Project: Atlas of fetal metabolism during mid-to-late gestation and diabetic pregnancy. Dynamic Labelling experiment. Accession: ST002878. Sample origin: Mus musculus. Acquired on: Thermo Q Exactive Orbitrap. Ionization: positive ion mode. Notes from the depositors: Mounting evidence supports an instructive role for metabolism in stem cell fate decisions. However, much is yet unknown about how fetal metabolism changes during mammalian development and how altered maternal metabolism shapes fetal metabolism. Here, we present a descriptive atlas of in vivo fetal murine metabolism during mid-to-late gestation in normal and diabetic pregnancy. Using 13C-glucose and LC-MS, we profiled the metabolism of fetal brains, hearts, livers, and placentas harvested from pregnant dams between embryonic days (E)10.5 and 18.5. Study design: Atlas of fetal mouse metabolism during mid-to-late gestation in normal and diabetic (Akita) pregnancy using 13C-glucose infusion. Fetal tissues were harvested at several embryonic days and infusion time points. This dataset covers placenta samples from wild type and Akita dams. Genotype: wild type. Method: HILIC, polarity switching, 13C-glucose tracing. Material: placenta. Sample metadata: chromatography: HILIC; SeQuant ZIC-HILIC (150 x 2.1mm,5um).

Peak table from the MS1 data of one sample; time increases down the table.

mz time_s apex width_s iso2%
603.0213 697 1.1e4 14 -
391.9593 697 1.0e4 104 -
234.9169 697 9.8e3 47 -
278.9021 697 9.7e3 47 -
311.9439 697 8.7e3 50 -
413.2112 697 8.5e3 14 -
351.9360 697 7.9e3 44 -
257.9669 697 7.5e3 67 -
218.9358 697 6.1e3 47 -
202.0680 697 5.7e3 41 -
297.9593 697 5.6e3 30 -
375.9359 697 5.4e3 54 -
452.8788 697 5.3e3 41 -
344.8908 697 4.9e3 34 -
224.1275 697 3.7e3 20 -
199.1434 697 3.4e3 31 -
176.0914 697 3.3e3 20 -
438.8398 697 3.1e3 17 -
234.0887 697 3.0e3 27 -
277.1788 701 3.2e3 27 -
459.6159 704 2.1e4 17 -
260.1710 704 1.7e4 16 -
369.1232 707 2.7e4 16 -
204.1338 707 2.3e4 16 -
123.5943 707 1.9e4 16 -
112.1081 707 1.5e4 156 -
320.2171 707 1.2e4 30 -
714.7248 707 1.1e4 23 -
229.1538 707 6.9e3 16 -
196.0801 707 6.9e3 190 -
487.2118 711 9.1e4 16 -
147.1180 711 7.4e4 16 -
509.1937 711 4.1e4 16 -
499.0785 711 3.4e4 16 -
247.1777 711 2.0e4 16 -
363.1150 711 1.4e4 16 -
173.1089 711 1.4e4 26 -
531.1750 711 1.4e4 16 -
169.0867 711 1.3e4 23 -
537.2098 711 1.2e4 13 -
